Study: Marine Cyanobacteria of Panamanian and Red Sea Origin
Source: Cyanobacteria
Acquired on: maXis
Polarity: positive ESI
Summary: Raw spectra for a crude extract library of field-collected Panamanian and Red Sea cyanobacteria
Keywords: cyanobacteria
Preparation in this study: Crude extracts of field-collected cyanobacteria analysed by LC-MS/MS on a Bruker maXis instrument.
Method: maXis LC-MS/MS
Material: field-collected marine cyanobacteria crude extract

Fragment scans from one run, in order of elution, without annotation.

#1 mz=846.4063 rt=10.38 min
- 846.3967 [100]
- 844.3844 [5]
- 843.5720 [3]
- 843.3926 [7]
- 842.5926 [5]
- 842.4417 [5]
- 529.3165 [5]
- 475.3319 [4]
- 474.3277 [3]
- 473.2861 [4]
- 471.3090 [10]
- 471.2615 [5]
- 469.3107 [6]
- 413.2551 [4]
- 398.3932 [3]
- 398.3276 [5]
- 397.3316 [5]
- 363.1635 [4]
- 362.1563 [4]
- 327.1448 [3]
- 261.0987 [4]
- 246.0706 [5]
- 231.0904 [7]
- 226.1416 [5]
- 217.0740 [3]
- 186.0601 [5]
- 173.0437 [3]
- 115.0380 [8]

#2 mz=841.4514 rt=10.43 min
- 841.4517 [89]
- 839.5330 [25]
- 839.4612 [29]
- 837.6119 [18]
- 825.4236 [56]
- 824.5370 [18]
- 824.4022 [58]
- 706.3727 [23]
- 705.4423 [41]
- 705.3821 [34]
- 471.3113 [21]
- 469.2884 [34]
- 469.2342 [24]
- 466.3613 [42]
- 406.1776 [29]
- 398.3329 [18]
- 397.3283 [76]
- 362.1551 [45]
- 274.1067 [43]
- 261.0913 [40]
- 246.0721 [31]
- 231.0892 [33]
- 230.0771 [38]
- 224.1157 [28]
- 221.1336 [25]
- 217.0708 [49]
- 165.0748 [59]
- 164.0719 [100]

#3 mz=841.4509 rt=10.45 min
- 839.5148 [14]
- 824.4069 [47]
- 727.3722 [18]
- 706.3688 [23]
- 705.3844 [25]
- 503.2264 [16]
- 469.2869 [28]
- 397.3246 [35]
- 389.1982 [15]
- 378.1540 [17]
- 363.1731 [19]
- 362.1586 [26]
- 361.1498 [14]
- 290.1025 [21]
- 274.1064 [40]
- 272.1108 [15]
- 261.0964 [73]
- 246.0746 [20]
- 231.0868 [44]
- 217.0722 [28]
- 207.0755 [15]
- 187.0625 [27]
- 181.1003 [20]
- 177.1134 [16]
- 173.0422 [25]
- 164.0704 [100]
- 133.0861 [23]
- 115.0387 [18]

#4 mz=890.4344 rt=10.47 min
- 888.5660 [42]
- 887.5641 [37]
- 771.4019 [4]
- 611.2768 [7]
- 610.2730 [34]
- 609.2679 [100]
- 608.2614 [17]
- 592.2593 [12]
- 591.2573 [35]
- 559.2354 [8]
- 551.2523 [4]
- 550.2521 [10]
- 549.2472 [23]
- 548.2438 [10]
- 536.2356 [5]
- 531.2323 [9]
- 521.2543 [3]
- 518.2231 [4]
- 515.2477 [4]
- 448.2292 [3]
- 422.1800 [4]
- 334.1255 [5]
- 318.1328 [5]
- 305.1252 [6]
- 275.1095 [3]
- 231.0856 [4]
- 230.0779 [5]
- 187.0565 [4]

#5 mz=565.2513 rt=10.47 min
- 563.4229 [36]
- 563.3135 [16]
- 562.3447 [13]
- 537.2482 [24]
- 523.2712 [20]
- 522.2778 [16]
- 521.2587 [44]
- 520.2672 [20]
- 519.2279 [14]
- 506.2257 [15]
- 504.2516 [70]
- 503.2451 [100]
- 493.2416 [26]
- 492.2186 [18]
- 489.2396 [22]
- 478.2479 [32]
- 477.2620 [23]
- 477.1950 [23]
- 461.2339 [22]
- 450.2059 [13]
- 434.2390 [27]
- 420.2332 [29]
- 406.2109 [16]
- 405.2208 [18]
- 317.2124 [23]
- 284.2590 [14]
- 155.0824 [13]
- 119.0857 [19]

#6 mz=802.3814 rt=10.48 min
- 800.4705 [48]
- 799.5045 [91]
- 799.3506 [61]
- 683.3655 [52]
- 611.3879 [77]
- 349.1557 [100]
- 318.1344 [50]
- 261.0948 [55]
- 241.1690 [75]
- 230.0824 [50]
- 227.1251 [56]
- 225.0896 [75]
- 217.0705 [93]
- 205.1222 [49]
- 195.0014 [50]
- 187.0603 [89]
- 173.0449 [77]

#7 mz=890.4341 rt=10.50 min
- 890.4236 [100]
- 888.5706 [27]
- 887.5663 [27]
- 611.2775 [5]
- 610.2727 [22]
- 609.2703 [47]
- 608.2598 [19]
- 593.2649 [3]
- 592.2654 [6]
- 591.2557 [13]
- 563.2719 [2]
- 559.2293 [5]
- 550.2567 [8]
- 549.2482 [15]
- 548.2382 [5]
- 537.2401 [2]
- 532.2425 [2]
- 531.2410 [4]
- 502.2276 [3]
- 423.1868 [2]
- 422.1711 [2]
- 406.1817 [4]
- 318.1309 [3]
- 275.1102 [4]
- 274.1057 [3]
- 230.0752 [5]
- 217.0722 [3]
- 140.1085 [2]

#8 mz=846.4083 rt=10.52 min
- 846.3983 [100]
- 843.4667 [1]
- 842.4512 [1]
- 728.3640 [1]
- 727.3578 [2]
- 709.3449 [1]
- 378.1534 [2]
- 362.1561 [2]
- 334.1246 [1]
- 318.1295 [1]
- 290.0995 [1]
- 275.1143 [1]
- 274.1070 [3]
- 271.1508 [1]
- 262.0995 [1]
- 261.0968 [5]
- 246.0737 [1]
- 231.0868 [4]
- 230.0802 [1]
- 227.1244 [1]
- 217.0697 [2]
- 187.0616 [1]
- 186.0541 [1]
- 173.0457 [1]
- 165.0731 [1]
- 164.0692 [1]
- 140.1068 [1]
- 115.0395 [2]

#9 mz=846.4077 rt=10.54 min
- 846.3994 [100]
- 728.3608 [1]
- 727.3569 [1]
- 379.1548 [1]
- 378.1534 [2]
- 362.1568 [2]
- 334.1255 [1]
- 319.1401 [1]
- 305.1234 [1]
- 290.1023 [2]
- 275.1127 [1]
- 274.1051 [2]
- 262.1021 [1]
- 261.0974 [4]
- 246.0757 [1]
- 232.0897 [1]
- 231.0862 [4]
- 230.0791 [2]
- 227.1273 [1]
- 217.0706 [3]
- 187.0613 [2]
- 186.0540 [1]
- 173.0454 [2]
- 164.0728 [1]
- 155.0681 [1]
- 140.1060 [1]
- 133.0850 [1]
- 115.0385 [1]

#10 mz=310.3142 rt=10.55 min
- 310.3120 [100]
- 295.2921 [5]
- 294.2888 [7]
- 293.2851 [25]
- 276.2740 [8]
- 275.2739 [10]
- 271.2633 [4]
- 251.2365 [6]
- 242.2433 [4]
- 240.2381 [6]
- 226.2210 [8]
- 219.2054 [7]
- 212.1982 [9]
- 195.1786 [4]
- 191.1822 [5]
- 177.1640 [4]
- 163.1482 [7]
- 153.1272 [6]
- 149.1301 [8]
- 143.1287 [5]
- 142.1232 [7]
- 137.1361 [5]
- 135.1207 [4]
- 125.0926 [5]
- 123.1152 [8]
- 121.0995 [8]
- 111.1135 [10]
- 107.0838 [5]

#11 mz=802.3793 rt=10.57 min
- 802.3729 [100]
- 799.4794 [2]
- 765.5369 [1]
- 684.3452 [2]
- 683.3359 [3]
- 666.3307 [2]
- 665.3434 [2]
- 549.4992 [1]
- 427.0837 [1]
- 363.1796 [2]
- 362.1570 [2]
- 334.1254 [3]
- 318.1325 [4]
- 301.1638 [2]
- 290.0931 [2]
- 275.1100 [2]
- 274.1088 [2]
- 261.0994 [2]
- 248.0848 [2]
- 246.0751 [6]
- 231.0822 [1]
- 230.0796 [8]
- 217.0712 [8]
- 187.0598 [5]
- 173.0431 [6]
- 165.0702 [2]
- 115.0382 [1]
- 108.8467 [1]

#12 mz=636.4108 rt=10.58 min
- 636.4093 [63]
- 634.4222 [94]
- 633.4448 [41]
- 633.4056 [31]
- 621.2726 [67]
- 595.2885 [30]
- 580.2653 [27]
- 579.2586 [65]
- 562.2422 [32]
- 561.2405 [53]
- 553.2785 [28]
- 552.2733 [91]
- 551.2606 [36]
- 537.2490 [41]
- 536.2803 [30]
- 535.2747 [100]
- 507.2747 [57]
- 504.2499 [36]
- 503.2502 [43]
- 492.2441 [31]
- 466.2359 [50]
- 465.2305 [60]
- 451.2153 [41]
- 422.2470 [59]
- 421.2418 [32]
- 420.2256 [30]
- 407.2205 [31]
- 140.1081 [64]

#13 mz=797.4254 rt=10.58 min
- 797.4156 [37]
- 795.4893 [38]
- 795.4146 [23]
- 794.5482 [27]
- 794.5078 [32]
- 777.5050 [25]
- 665.3490 [22]
- 662.3820 [41]
- 661.3481 [28]
- 501.3560 [33]
- 435.2248 [24]
- 424.2811 [33]
- 290.1023 [22]
- 275.1050 [23]
- 273.1263 [26]
- 263.0743 [35]
- 261.0976 [24]
- 246.0755 [100]
- 231.0861 [48]
- 230.0784 [45]
- 219.2097 [30]
- 195.1178 [22]
- 187.0576 [67]
- 173.0465 [52]
- 164.0694 [81]
- 147.8448 [33]
- 133.0871 [36]
- 105.0691 [25]

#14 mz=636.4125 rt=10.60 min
- 636.4091 [51]
- 634.4190 [55]
- 633.4484 [22]
- 633.4169 [20]
- 595.2964 [18]
- 579.2610 [48]
- 562.2570 [22]
- 561.2469 [35]
- 553.2803 [33]
- 552.2752 [100]
- 551.2661 [29]
- 537.2510 [23]
- 536.2782 [33]
- 535.2714 [84]
- 509.2910 [30]
- 508.2869 [42]
- 507.2782 [67]
- 504.2476 [59]
- 503.2444 [65]
- 492.2202 [34]
- 466.2377 [21]
- 465.2261 [30]
- 452.2163 [20]
- 451.2137 [28]
- 422.2478 [28]
- 421.2373 [27]
- 420.2308 [24]
- 219.1724 [44]

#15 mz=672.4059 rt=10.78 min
- 672.4013 [100]
- 670.3756 [4]
- 658.5219 [4]
- 612.3491 [6]
- 601.3712 [4]
- 444.2661 [5]
- 440.3864 [6]
- 399.1992 [6]
- 398.1906 [13]
- 397.1966 [14]
- 396.1916 [37]
- 368.2166 [4]
- 146.1187 [5]
- 107.0839 [8]
- 105.0715 [4]

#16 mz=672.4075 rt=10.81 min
- 672.3981 [94]
- 670.4346 [7]
- 670.3859 [4]
- 669.4316 [3]
- 668.3920 [5]
- 652.9557 [4]
- 600.3578 [4]
- 413.2219 [5]
- 400.2590 [4]
- 399.1915 [5]
- 398.1891 [22]
- 397.1913 [12]
- 396.1907 [100]
- 395.7834 [4]
- 378.1741 [5]
- 358.1320 [4]
- 353.1887 [4]
- 322.1524 [5]
- 311.2885 [3]
- 308.2152 [3]
- 295.2621 [4]
- 236.1228 [3]
- 230.1635 [4]
- 195.1204 [3]
- 189.1104 [4]
- 183.0813 [5]
- 133.1080 [3]
- 107.0881 [4]

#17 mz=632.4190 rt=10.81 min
- 632.4146 [100]
- 630.4037 [46]
- 629.5577 [19]
- 629.4532 [37]
- 629.4070 [61]
- 575.3536 [39]
- 572.4070 [23]
- 518.2682 [16]
- 463.2293 [17]
- 347.1422 [20]
- 325.1716 [20]
- 317.2176 [23]
- 315.2036 [22]
- 295.2519 [22]
- 270.1043 [20]
- 269.0993 [64]
- 251.0913 [72]
- 233.0797 [59]
- 224.1447 [29]
- 210.0831 [25]
- 209.0740 [18]
- 205.0869 [31]
- 189.0885 [28]
- 181.0829 [36]
- 171.0877 [20]
- 161.1009 [17]
- 159.0767 [27]
- 117.0740 [19]

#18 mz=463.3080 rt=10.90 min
- 463.3039 [100]
- 461.3957 [6]
- 461.3535 [4]
- 461.3217 [3]
- 461.2468 [4]
- 443.3842 [3]
- 425.3734 [3]
- 351.1774 [6]
- 273.1027 [5]
- 217.1939 [6]
- 189.1605 [4]
- 175.1501 [8]
- 163.1508 [3]
- 159.1206 [6]
- 153.0918 [6]
- 145.1018 [6]
- 144.0912 [5]
- 141.0597 [5]
- 133.1009 [6]
- 131.0892 [9]
- 120.0908 [5]
- 107.0868 [4]
- 105.0671 [4]

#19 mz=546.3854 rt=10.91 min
- 546.3779 [100]
- 544.4454 [17]
- 543.3818 [24]
- 489.3111 [22]
- 468.3470 [17]
- 433.2421 [17]
- 377.1914 [35]
- 357.2226 [30]
- 291.1983 [25]
- 289.1718 [17]
- 273.1822 [18]
- 272.1561 [18]
- 227.1760 [14]
- 225.0741 [43]
- 208.0668 [16]
- 207.0650 [29]
- 197.0750 [23]
- 185.0804 [32]
- 183.0632 [27]
- 179.0690 [31]
- 167.0682 [27]
- 165.0494 [39]
- 161.0585 [22]
- 145.0971 [19]
- 139.0817 [24]
- 135.0768 [33]
- 133.0614 [20]
- 119.0893 [19]

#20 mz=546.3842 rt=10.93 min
- 544.3631 [82]
- 543.3843 [40]
- 511.4275 [23]
- 491.2261 [21]
- 467.3282 [29]
- 434.2681 [31]
- 378.1966 [22]
- 377.1891 [23]
- 364.2178 [34]
- 355.2098 [21]
- 274.1846 [45]
- 273.1836 [58]
- 255.1683 [42]
- 237.2202 [50]
- 234.1578 [32]
- 225.0757 [100]
- 207.0608 [27]
- 185.0836 [31]
- 183.0600 [23]
- 179.0689 [39]
- 165.0554 [47]
- 161.0582 [29]
- 157.1034 [33]
- 145.1005 [31]
- 139.0756 [27]
- 129.0672 [24]
- 109.1029 [26]

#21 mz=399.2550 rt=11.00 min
- 399.2519 [100]
- 397.2876 [8]
- 396.3782 [9]
- 382.3507 [9]
- 381.3472 [14]
- 302.1396 [9]
- 301.1409 [55]
- 287.1223 [5]
- 201.1273 [8]
- 191.1446 [6]
- 189.0251 [7]
- 175.1145 [14]
- 173.1302 [6]
- 171.1136 [9]
- 170.9989 [6]
- 168.0936 [8]
- 160.1307 [8]
- 146.1040 [5]
- 141.0920 [8]
- 116.0712 [9]
- 109.1067 [6]

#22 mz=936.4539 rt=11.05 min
- 936.4412 [100]
- 933.6721 [8]
- 933.5735 [9]
- 933.4821 [7]
- 920.6577 [5]
- 591.3794 [4]
- 563.3519 [9]
- 559.3909 [6]
- 557.4051 [5]
- 549.3469 [6]
- 547.2294 [4]
- 508.2673 [5]
- 493.2917 [6]
- 399.2477 [7]
- 385.2445 [4]
- 377.1866 [6]
- 365.2776 [5]
- 362.1740 [9]
- 318.1219 [4]
- 290.1024 [5]
- 274.1032 [4]
- 261.0956 [4]
- 231.0821 [7]
- 227.1331 [4]
- 217.0701 [8]
- 164.0706 [5]

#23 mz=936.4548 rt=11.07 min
- 936.4410 [100]
- 933.5717 [3]
- 933.4904 [3]
- 932.4909 [3]
- 915.4603 [3]
- 701.6902 [2]
- 396.2034 [3]
- 379.2027 [2]
- 362.1636 [3]
- 344.1984 [2]
- 319.1298 [3]
- 275.1114 [3]
- 274.1038 [3]
- 271.1509 [4]
- 261.0975 [5]
- 249.1658 [3]
- 243.1172 [2]
- 238.0907 [2]
- 231.0895 [4]
- 217.0715 [3]
- 187.0651 [2]
- 186.0532 [2]
- 173.0962 [3]
- 173.0448 [6]
- 170.0856 [3]
- 167.1021 [2]
- 165.0711 [3]
- 155.1086 [3]

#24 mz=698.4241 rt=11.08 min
- 698.4166 [100]
- 696.5189 [12]
- 696.4646 [6]
- 695.4653 [10]
- 694.5620 [6]
- 677.5571 [10]
- 445.3423 [6]
- 399.1909 [13]
- 398.1847 [18]
- 396.1931 [34]
- 390.3352 [7]
- 381.2034 [5]
- 378.1791 [6]
- 352.2292 [8]
- 322.1590 [11]
- 268.0059 [8]
- 197.1083 [8]
- 125.1290 [9]

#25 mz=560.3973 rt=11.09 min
- 560.3900 [100]
- 558.3763 [29]
- 557.4556 [14]
- 557.3581 [13]
- 532.2673 [11]
- 524.4457 [10]
- 503.3425 [14]
- 448.2631 [12]
- 430.2738 [13]
- 392.2126 [10]
- 391.2064 [10]
- 369.2327 [18]
- 336.1349 [14]
- 320.1412 [11]
- 276.1233 [12]
- 257.1005 [12]
- 250.1744 [10]
- 239.0898 [15]
- 232.1342 [15]
- 198.0817 [12]
- 197.0816 [47]
- 195.1112 [10]
- 181.1239 [16]
- 179.0698 [46]
- 154.0900 [11]
- 151.0747 [20]
- 135.0806 [21]
- 133.0618 [16]

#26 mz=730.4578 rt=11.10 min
- 730.4529 [100]
- 728.5166 [24]
- 727.5112 [24]
- 727.4340 [7]
- 672.4427 [13]
- 671.4424 [13]
- 670.4233 [14]
- 619.3519 [7]
- 497.7409 [6]
- 442.2448 [5]
- 420.2484 [6]
- 411.3354 [6]
- 366.2004 [5]
- 328.1555 [12]
- 324.1803 [6]
- 319.1911 [6]
- 310.1334 [5]
- 306.1721 [8]
- 301.1389 [6]
- 300.1565 [8]
- 288.1536 [6]
- 282.1504 [7]
- 272.1668 [6]
- 261.1534 [5]
- 233.1590 [8]
- 214.1575 [5]
- 195.1199 [6]
- 194.1205 [6]

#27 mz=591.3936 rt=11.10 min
- 591.3883 [100]
- 589.5333 [6]
- 589.4507 [16]
- 589.4055 [8]
- 588.4263 [13]
- 573.4606 [6]
- 556.1970 [8]
- 531.4122 [7]
- 480.2619 [19]
- 479.2717 [14]
- 479.2052 [5]
- 478.2724 [7]
- 462.3417 [6]
- 461.2552 [7]
- 459.3166 [5]
- 424.2965 [9]
- 423.2910 [6]
- 361.2143 [7]
- 320.2346 [9]
- 317.1989 [10]
- 311.1639 [7]
- 291.1937 [11]
- 271.1146 [8]
- 267.2174 [6]
- 266.2394 [7]
- 139.1521 [7]
- 119.0860 [8]
- 111.0947 [8]

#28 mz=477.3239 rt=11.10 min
- 477.3181 [100]
- 474.3841 [3]
- 429.3708 [4]
- 365.2061 [3]
- 311.2963 [6]
- 212.1181 [4]
- 191.1146 [3]
- 171.0667 [4]
- 153.0541 [7]
- 125.0681 [4]
- 105.0718 [4]

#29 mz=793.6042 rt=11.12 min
- 793.5956 [100]
- 791.5485 [7]
- 791.5125 [7]
- 790.5817 [4]
- 790.5157 [5]
- 630.5734 [3]
- 514.2136 [3]
- 513.2107 [6]
- 512.1967 [7]
- 485.2021 [3]
- 477.2663 [3]
- 467.3600 [4]
- 463.1898 [3]
- 462.1668 [5]
- 275.0651 [3]

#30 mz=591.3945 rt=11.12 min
- 591.3882 [100]
- 589.4459 [13]
- 589.4285 [14]
- 589.4161 [15]
- 589.3011 [7]
- 588.1191 [6]
- 576.4917 [4]
- 571.4091 [5]
- 549.3131 [4]
- 481.2675 [8]
- 480.2594 [6]
- 479.2676 [8]
- 427.3376 [7]
- 423.2877 [14]
- 367.2226 [8]
- 367.1384 [4]
- 273.1980 [6]
- 223.1623 [4]
- 131.0858 [5]
- 121.1020 [6]

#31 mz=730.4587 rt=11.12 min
- 730.4522 [100]
- 728.5089 [21]
- 727.5122 [38]
- 717.5900 [10]
- 672.4228 [14]
- 671.4366 [19]
- 670.4312 [22]
- 621.3285 [11]
- 610.4108 [10]
- 560.3246 [13]
- 504.3607 [9]
- 499.3136 [10]
- 499.2751 [11]
- 477.3185 [22]
- 451.3211 [9]
- 451.0254 [9]
- 346.1624 [32]
- 331.2973 [9]
- 318.1667 [14]
- 311.2973 [11]
- 306.1689 [38]
- 300.1628 [16]
- 288.1642 [13]
- 282.1465 [21]
- 260.1670 [22]
- 173.0938 [9]
- 145.0982 [12]
- 105.0723 [9]

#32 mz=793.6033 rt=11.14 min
- 793.5942 [100]
- 791.5663 [3]
- 791.4703 [2]
- 791.4109 [2]
- 790.5027 [2]
- 773.4970 [2]
- 737.5189 [2]
- 592.3779 [2]
- 563.3503 [2]
- 534.4205 [2]
- 513.2112 [3]
- 512.1966 [3]
- 477.3285 [2]
- 444.1416 [2]
- 401.1313 [2]
- 365.1838 [2]
- 332.1750 [2]
- 264.1905 [2]
- 247.1293 [2]
- 188.1517 [2]
- 129.9849 [3]
- 115.0768 [2]

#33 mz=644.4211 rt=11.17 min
- 644.4114 [100]
- 641.4602 [17]
- 641.3371 [9]
- 584.3937 [14]
- 532.2931 [7]
- 477.3163 [16]
- 474.2789 [13]
- 472.2641 [15]
- 416.2015 [7]
- 414.2693 [7]
- 403.2646 [7]
- 400.2429 [7]
- 320.1513 [9]
- 280.1562 [17]
- 275.1474 [7]
- 274.1422 [11]
- 263.1505 [9]
- 262.1456 [9]
- 256.1295 [16]
- 246.1486 [7]
- 235.1542 [9]
- 234.1466 [15]
- 228.1398 [9]
- 223.0950 [17]
- 216.0972 [7]
- 207.1380 [8]
- 201.1215 [7]
- 140.1035 [12]

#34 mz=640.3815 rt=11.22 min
- 640.3738 [100]
- 638.4479 [14]
- 637.4394 [19]
- 584.3856 [10]
- 560.3269 [7]
- 478.3196 [7]
- 477.3159 [11]
- 472.2726 [9]
- 471.2413 [6]
- 452.3000 [5]
- 410.3011 [5]
- 364.1729 [11]
- 354.1857 [5]
- 341.1777 [9]
- 340.1753 [9]
- 336.1196 [5]
- 335.2117 [6]
- 316.2678 [6]
- 298.1662 [8]
- 280.1526 [11]
- 262.1435 [6]
- 241.1151 [5]
- 228.1379 [5]
- 217.1820 [6]
- 173.0978 [10]
- 149.0996 [7]
- 148.1201 [7]
- 140.1078 [9]

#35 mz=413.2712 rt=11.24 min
- 413.2671 [100]
- 411.3522 [5]
- 396.4081 [3]
- 395.4078 [4]
- 395.3635 [5]
- 394.4065 [10]
- 393.3503 [5]
- 379.3934 [3]
- 361.3831 [4]
- 301.1411 [3]
- 222.2289 [4]
- 159.1207 [5]
- 157.1025 [3]
- 147.1188 [3]
- 135.1184 [3]
- 123.1199 [4]
- 109.0992 [5]
- 95.0828 [3]

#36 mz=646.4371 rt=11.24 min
- 646.4286 [100]
- 644.4655 [4]
- 644.4079 [20]
- 643.4247 [4]
- 643.3699 [5]
- 587.4155 [4]
- 586.4048 [9]
- 584.4029 [4]
- 526.3831 [5]
- 476.2964 [5]
- 475.2844 [5]
- 474.2794 [10]
- 422.1704 [4]
- 415.2561 [4]
- 414.2578 [6]
- 396.2706 [4]
- 362.1569 [6]
- 282.1690 [4]
- 280.1549 [6]
- 263.1527 [4]
- 262.1476 [6]
- 250.1413 [4]
- 234.1482 [13]
- 232.1311 [4]
- 223.0994 [4]
- 216.1350 [6]
- 205.0807 [4]
- 189.1345 [4]

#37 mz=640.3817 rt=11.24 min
- 640.3735 [100]
- 638.4398 [4]
- 637.4429 [18]
- 620.3886 [5]
- 532.2885 [8]
- 511.3298 [6]
- 478.3250 [5]
- 477.3276 [18]
- 469.2945 [5]
- 452.2948 [8]
- 390.2645 [5]
- 359.2190 [6]
- 359.0856 [6]
- 352.2445 [5]
- 341.2181 [5]
- 299.1981 [4]
- 298.1656 [9]
- 296.1479 [5]
- 269.1501 [5]
- 233.1251 [4]
- 232.1374 [10]
- 151.1099 [7]
- 149.0682 [5]
- 141.1057 [5]
- 140.1035 [12]
- 135.1143 [6]
- 115.0535 [5]
- 100.0515 [5]

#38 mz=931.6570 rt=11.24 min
- 480.3321 [3]
- 479.3270 [7]
- 478.3240 [21]
- 477.3189 [100]
- 366.1987 [2]
- 365.1982 [3]
- 171.0655 [3]
- 154.0583 [2]
- 153.0533 [3]

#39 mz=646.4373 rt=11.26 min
- 646.4302 [100]
- 644.4149 [8]
- 643.4528 [6]
- 587.4121 [7]
- 586.4099 [13]
- 527.3853 [5]
- 526.3837 [9]
- 474.2834 [10]
- 414.2634 [13]
- 362.1531 [11]
- 361.2186 [4]
- 317.1551 [3]
- 298.1613 [5]
- 280.1542 [14]
- 263.1493 [7]
- 262.1439 [9]
- 244.1356 [7]
- 235.1340 [7]
- 234.1506 [10]
- 232.1288 [5]
- 218.1545 [5]
- 216.1376 [8]
- 216.0981 [4]
- 205.0856 [4]
- 190.1538 [4]
- 189.1266 [4]
- 188.1469 [4]
- 133.1004 [3]

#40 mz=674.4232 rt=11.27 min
- 674.4159 [100]
- 672.4991 [7]
- 672.4440 [7]
- 671.4654 [8]
- 671.4154 [7]
- 661.8000 [6]
- 618.3859 [4]
- 617.4023 [11]
- 506.3181 [5]
- 477.3073 [5]
- 415.3203 [6]
- 399.1988 [6]
- 398.1908 [17]
- 397.1906 [10]
- 396.1914 [56]
- 356.1986 [5]
- 317.2081 [5]
- 284.1176 [4]
- 257.2495 [4]
- 217.1022 [9]
- 190.1448 [4]
- 171.1364 [8]
- 158.1143 [5]
- 109.0978 [12]

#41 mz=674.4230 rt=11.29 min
- 674.4171 [100]
- 617.3954 [12]
- 602.4188 [7]
- 602.3782 [7]
- 600.3860 [6]
- 487.3513 [8]
- 478.3298 [7]
- 477.3167 [8]
- 464.3100 [6]
- 461.2852 [5]
- 453.3262 [7]
- 413.2656 [8]
- 399.1860 [10]
- 398.1883 [19]
- 397.1932 [17]
- 396.1911 [50]
- 393.1466 [6]
- 378.1865 [9]
- 285.1301 [7]
- 280.2387 [6]
- 279.0862 [5]
- 236.1270 [7]
- 205.1339 [5]
- 194.1157 [6]
- 181.1209 [6]
- 171.1188 [10]
- 141.1109 [7]
- 123.0776 [6]

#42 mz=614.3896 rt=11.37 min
- 614.3823 [100]
- 570.2536 [12]
- 569.2349 [22]
- 459.1095 [10]
- 457.1154 [8]
- 428.7495 [10]
- 391.2836 [12]
- 372.1803 [15]
- 365.6812 [8]
- 346.9824 [8]
- 344.9906 [18]
- 339.0173 [8]
- 337.0176 [10]
- 326.9756 [13]
- 319.0129 [21]
- 317.1243 [11]
- 316.1257 [8]
- 300.9997 [31]
- 293.0879 [13]
- 291.0905 [10]
- 281.0656 [8]
- 269.0533 [8]
- 263.0575 [18]
- 257.0126 [11]
- 249.0425 [10]
- 247.0238 [8]
- 149.0225 [15]
- 105.0325 [15]

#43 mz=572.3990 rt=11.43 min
- 572.3932 [100]
- 570.4514 [7]
- 569.4881 [7]
- 569.4346 [18]
- 569.2919 [12]
- 555.4948 [9]
- 536.4776 [11]
- 461.2745 [7]
- 460.2684 [9]
- 401.2554 [10]
- 400.2475 [21]
- 357.2308 [9]
- 317.1712 [8]
- 301.2163 [11]
- 292.1523 [18]
- 248.1316 [27]
- 233.1946 [12]
- 222.2263 [8]
- 202.1182 [15]
- 185.1092 [16]
- 179.1073 [8]
- 174.0925 [14]
- 159.1200 [11]
- 157.1000 [7]
- 156.0766 [9]
- 149.1312 [9]
- 149.0259 [6]
- 128.0584 [9]

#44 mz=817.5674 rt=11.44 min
- 814.5498 [5]
- 798.4083 [4]
- 431.3513 [9]
- 431.2395 [8]
- 430.2470 [27]
- 430.0284 [4]
- 429.2419 [85]
- 429.1974 [4]
- 428.2867 [23]
- 428.1919 [3]
- 427.3753 [4]
- 427.2831 [100]
- 426.3647 [17]
- 426.2878 [4]
- 425.3604 [51]
- 425.3087 [3]
- 425.2680 [5]
- 415.2706 [7]
- 414.2747 [31]
- 413.2672 [94]
- 315.1512 [6]
- 302.1423 [5]
- 301.1363 [7]
- 240.1550 [4]
- 237.1349 [4]
- 189.0110 [5]
- 184.0737 [3]
- 149.0239 [9]

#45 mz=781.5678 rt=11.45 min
- 415.2753 [4]
- 414.2711 [21]
- 413.2681 [100]
- 393.2905 [4]
- 392.2870 [21]
- 391.2839 [87]
- 301.1417 [9]
- 189.0158 [2]

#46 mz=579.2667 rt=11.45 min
- 579.2614 [100]
- 577.3737 [3]
- 576.4388 [3]
- 552.2645 [3]
- 551.2657 [6]
- 537.2795 [2]
- 536.2729 [8]
- 535.2720 [27]
- 533.2452 [3]
- 508.2770 [3]
- 507.2738 [4]
- 505.2454 [3]
- 504.2507 [16]
- 503.2445 [53]
- 502.2316 [3]
- 492.2150 [5]
- 488.2240 [6]
- 477.2668 [3]
- 477.1884 [3]
- 476.2586 [3]
- 475.2557 [4]
- 473.1961 [2]
- 461.2302 [4]
- 434.2513 [2]
- 422.2400 [4]
- 421.2374 [7]
- 420.2328 [10]
- 292.1567 [3]

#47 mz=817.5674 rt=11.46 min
- 817.5636 [3]
- 814.5760 [3]
- 814.5121 [4]
- 799.4767 [3]
- 454.2905 [4]
- 432.3479 [4]
- 431.3520 [10]
- 431.2260 [5]
- 430.2431 [5]
- 429.2846 [7]
- 429.2427 [17]
- 428.2874 [18]
- 427.3656 [3]
- 427.3484 [3]
- 427.2827 [70]
- 427.0075 [2]
- 426.3683 [10]
- 425.3611 [44]
- 425.2720 [6]
- 424.2844 [2]
- 416.2802 [3]
- 415.2757 [7]
- 414.2702 [29]
- 413.2671 [100]
- 344.1849 [3]
- 315.1523 [3]
- 301.1408 [8]
- 230.1102 [3]

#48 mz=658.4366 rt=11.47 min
- 658.4312 [100]
- 655.4638 [2]
- 599.4100 [8]
- 598.4055 [8]
- 547.3051 [3]
- 546.3039 [4]
- 538.3834 [7]
- 487.2838 [4]
- 486.2851 [12]
- 435.1862 [3]
- 434.1816 [4]
- 427.2756 [3]
- 426.2622 [6]
- 374.1566 [4]
- 314.1356 [3]
- 310.1665 [4]
- 294.1658 [2]
- 293.1575 [3]
- 292.1565 [12]
- 274.1456 [9]
- 265.1426 [2]
- 256.1329 [6]
- 247.1349 [4]
- 246.1497 [12]
- 228.1392 [9]
- 219.1400 [5]
- 205.1955 [2]
- 201.1266 [4]

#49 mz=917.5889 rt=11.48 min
- 917.5804 [100]
- 886.5475 [8]
- 885.5513 [13]
- 844.5549 [5]
- 799.5539 [9]
- 641.2850 [6]
- 640.2873 [18]
- 639.2797 [21]
- 621.2763 [4]
- 608.2525 [10]
- 607.2553 [23]
- 606.2429 [8]
- 581.2710 [5]
- 580.2673 [15]
- 579.2663 [26]
- 566.2501 [11]
- 565.2442 [17]
- 563.2762 [4]
- 553.2775 [7]
- 552.2740 [12]
- 526.3757 [4]
- 521.2524 [8]
- 520.2494 [4]
- 504.2515 [10]
- 503.2473 [11]
- 476.2600 [4]
- 466.2260 [5]
- 259.1730 [4]

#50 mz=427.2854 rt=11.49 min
- 427.2826 [91]
- 425.3593 [100]
- 425.3097 [8]
- 424.4519 [11]
- 331.1787 [8]
- 316.1541 [6]
- 308.6684 [7]
- 253.0874 [7]
- 209.0085 [7]
- 133.0966 [8]

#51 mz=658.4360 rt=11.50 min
- 658.4298 [100]
- 656.4172 [3]
- 655.4539 [4]
- 599.4175 [6]
- 598.4039 [13]
- 546.3013 [7]
- 488.2868 [3]
- 487.2868 [4]
- 486.2797 [13]
- 426.2600 [5]
- 374.1566 [5]
- 334.1545 [3]
- 324.3237 [5]
- 310.1678 [5]
- 293.1623 [4]
- 292.1540 [10]
- 274.1435 [9]
- 258.0982 [4]
- 257.1376 [4]
- 256.1366 [5]
- 247.1532 [4]
- 247.1239 [3]
- 246.1494 [12]
- 230.1486 [4]
- 228.1397 [3]
- 201.1295 [4]
- 200.1401 [3]
- 119.0819 [3]
